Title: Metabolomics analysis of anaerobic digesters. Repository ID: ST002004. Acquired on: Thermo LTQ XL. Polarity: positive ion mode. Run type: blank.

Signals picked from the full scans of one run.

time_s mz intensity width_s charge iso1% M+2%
1231 140.002 2.4e5 20 - - -
1231 279.159 1.6e4 32 - - -
1231 326.069 9.4e3 7 - - -
1231 60.057 9.3e3 58 - - -
1231 217.049 7.2e3 6 - - -
1232 286.107 1.4e4 24 - - -
1232 163.133 7.0e3 6 - - -
1233 242.087 1.4e4 23 - - -
1233 268.103 1.1e4 24 - - -
1233 294.929 9.7e3 11 - - -
1233 503.377 9.4e3 12 - - -
1233 237.979 6.5e3 7 - - -
1233 168.960 5.9e3 6 - - -
1234 164.140 9.4e3 19 - - -
1235 112.895 2.5e4 58 - - -
1235 164.120 1.4e4 7 - - -
1235 194.117 1.0e4 22 - - -
1235 104.107 9.5e3 27 - - -
1235 77.004 6.5e3 18 - - -
1235 356.352 6.1e3 26 - - -
1236 165.965 7.2e3 4 - - -
1236 146.980 1.3e4 6 - - -
1236 222.005 6.6e3 11 - - -
1237 158.984 9.1e3 5 - - -
1237 378.321 7.9e3 7 - - -
1237 172.152 5.9e3 10 - - -
1238 165.109 2.9e5 14 - - -
1238 192.141 4.8e4 140 - - -
1238 247.209 9.3e3 25 - - -
1238 634.451 6.6e3 12 - - -
1238 130.058 6.2e3 10 - - -
1239 507.328 7.5e3 4 - - -
1239 168.122 5.5e3 11 - - -
1240 140.002 1.6e5 7 - - -
1240 83.060 1.1e4 23 - - -
1240 164.125 8.5e3 21 - - -
1241 268.103 1.9e4 12 - - -
1241 183.047 9.7e3 17 - - -
1241 328.321 9.7e3 21 - - -
1241 61.047 9.1e3 34 - - -
1241 399.999 8.5e3 17 - - -
1241 237.978 6.6e3 6 - - -
1242 120.966 1.0e4 12 - - -
1244 164.123 1.0e4 13 - - -
1244 480.279 6.1e3 22 - - -
1244 114.893 5.9e3 10 - - -
1244 64.015 1.2e5 46 - - -
1244 163.968 1.4e4 17 - - -
1244 503.376 9.9e3 14 - - -
1244 164.130 7.9e3 7 - - -
1244 96.922 6.1e3 10 - - -
1244 198.950 5.9e3 11 - - -
1245 326.066 1.7e4 11 - - -
1245 98.975 1.1e4 9 - - -
1245 419.276 7.2e3 15 - - -
1246 164.124 5.2e3 4 - - -
1247 267.172 1.1e4 28 - - -
1247 109.076 7.5e3 8 - - -
1247 200.027 6.8e3 9 - - -
1247 281.189 5.5e3 16 - - -
1248 286.106 1.4e4 17 - - -
1248 199.180 8.0e3 23 - - -
1248 95.060 8.0e3 21 - - -
1248 56.049 6.8e3 9 - - -
1249 200.018 8.6e3 6 - - -
1250 164.090 5.7e3 5 - - -
1251 60.063 3.2e4 13 - - -
1251 151.096 1.1e4 10 - - -
1251 260.044 9.6e3 13 - - -
1251 81.044 7.6e3 18 - - -
1251 155.154 7.2e3 13 - - -
1251 172.152 5.4e3 5 - - -
1252 114.893 9.6e3 20 - - -
1252 164.139 8.0e3 5 - - -
1252 139.990 6.8e3 37 - - -
1254 164.107 1.0e5 5 - - -
1254 146.094 2.1e4 8 - - -
1254 286.107 2.0e4 8 - - -
1254 167.110 9.9e3 30 - - -
1254 217.049 8.9e3 12 - - -
1254 302.305 8.7e3 23 - - -
1254 274.237 7.1e3 12 - - -
1254 117.113 2.4e4 56 - - -
1254 112.896 2.1e4 28 - - -
1256 268.098 1.6e4 18 - - -
1256 200.027 8.2e3 14 - - -
1257 166.106 2.2e5 104 - - -
1257 171.149 5.8e4 347 - - -
1257 118.086 4.9e4 47 - - -
1257 286.120 1.9e4 18 - - -
1257 164.121 1.3e4 10 - - -
1257 164.140 1.3e4 5 - - -
1257 95.024 6.4e3 8 - - -
1257 260.222 6.1e3 13 - - -
1258 164.125 7.9e3 10 - - -
1259 88.075 6.2e4 42 - - -
1259 289.113 9.8e3 14 - - -
1259 365.157 7.5e3 14 - - -
1259 634.453 6.4e3 13 - - -
1260 140.002 1.9e5 14 - - -
1260 287.117 9.8e4 15 - - -
1260 178.125 2.4e4 35 - - -
1260 325.073 1.5e4 30 - - -
1260 237.979 1.0e4 7 - - -
1260 524.305 7.9e3 7 - - -
1260 124.087 7.0e3 27 - - -
1260 198.950 7.0e3 7 - - -
1260 194.617 6.3e3 22 - - -
1261 256.964 2.3e4 13 - - -
1261 129.102 6.2e3 5 - - -
1261 165.965 6.1e3 12 - - -
1261 263.179 5.4e3 9 - - -
1263 268.098 1.5e4 12 - - -
1263 419.277 7.2e3 7 - - -
1263 547.403 7.0e3 21 - - -
1263 158.984 8.8e3 41 - - -
1263 164.128 8.0e3 12 - - -
1263 172.152 7.5e3 16 - - -
1263 507.328 5.9e3 11 - - -
1264 165.107 1.7e4 15 - - -
1264 166.116 9.5e3 33 - - -
1264 415.325 6.4e3 7 - - -
1265 287.117 9.9e4 12 - - -
1265 112.895 2.7e4 20 - - -
1265 155.087 9.2e3 12 - - -
1265 59.067 6.7e3 16 - - -
1266 399.999 1.0e4 10 - - -
1266 155.154 8.7e3 15 - - -
1267 286.106 1.3e4 27 - - -
1267 164.123 1.1e4 7 - - -
1267 326.067 9.6e3 13 - - -
1267 56.049 7.4e3 11 - - -
1268 165.109 2.9e5 5 1 5 -
1269 524.305 6.9e3 6 - - -
1270 267.172 9.3e3 26 - - -
1271 164.126 7.9e3 6 - - -
1272 158.986 7.3e3 11 - - -
1272 105.042 5.5e3 7 - - -
1272 268.096 1.3e4 13 - - -
1272 480.280 7.8e3 9 - - -
1272 237.979 7.4e3 6 - - -
1272 294.929 5.9e3 4 - - -
1273 192.141 5.0e4 33 - - -
1273 114.892 8.1e3 9 - - -
1274 165.109 2.7e5 4 - - -
1274 178.125 2.2e4 6 - - -
1274 328.321 7.4e3 14 - - -
1275 164.106 7.7e4 10 - - -
1275 391.284 1.0e4 56 - - -
1275 120.966 8.2e3 10 - - -
1275 463.303 7.5e3 12 - - -
1275 286.129 5.9e3 7 - - -
1276 146.093 1.9e4 5 - - -
1276 325.072 1.4e4 13 - - -
1276 321.131 7.2e3 11 - - -
1276 609.174 6.8e3 6 - - -
1277 165.109 2.8e5 4 - - -
1277 64.015 1.0e5 117 - - -
1277 274.237 5.8e3 8 - - -
1277 465.735 5.3e3 4 - - -
1278 287.117 1.1e5 118 - - -
1278 60.045 8.5e3 8 - - -
1279 164.113 8.3e4 31 - - -
1279 104.107 1.3e4 14 - - -
1279 61.047 7.7e3 29 - - -
1279 247.209 7.1e3 7 - - -
1279 217.049 6.7e3 6 - - -
1279 60.057 6.4e3 15 - - -
1281 178.125 2.2e4 5 - - -
1281 164.122 1.3e4 15 - - -
1282 165.109 3.2e5 9 - - -
1282 164.116 3.1e4 29 - - -
1282 166.116 1.1e4 4 - - -
1282 438.379 6.4e3 8 - - -
1283 164.106 5.1e4 5 - - -
1283 356.352 1.2e4 13 - - -
1283 302.305 1.1e4 47 - - -
1283 77.004 5.6e3 4 - - -
1284 165.115 2.1e4 9 - - -
1284 455.348 1.8e4 13 - - -
1284 194.617 5.1e3 7 - - -
1285 140.001 1.8e5 54 - - -
1285 178.125 2.4e4 36 - - -
1285 112.895 2.1e4 14 - - -
1285 164.129 9.4e3 10 - - -
1285 400.000 8.1e3 11 - - -
1285 56.049 6.7e3 17 - - -
1286 150.094 1.3e4 27 - - -
1286 321.131 5.1e3 9 - - -
1287 144.982 1.8e4 39 - - -
1287 325.072 1.5e4 16 - - -
1287 120.966 1.1e4 14 - - -
1287 114.893 1.0e4 14 - - -
1287 378.321 8.7e3 15 - - -
1287 207.159 7.6e3 15 - - -
1287 263.178 5.4e3 14 - - -
1288 59.061 2.7e4 4 - - -
1288 286.121 1.6e4 14 - - -
1288 124.086 9.5e3 22 - - -
1288 158.987 9.3e3 12 - - -
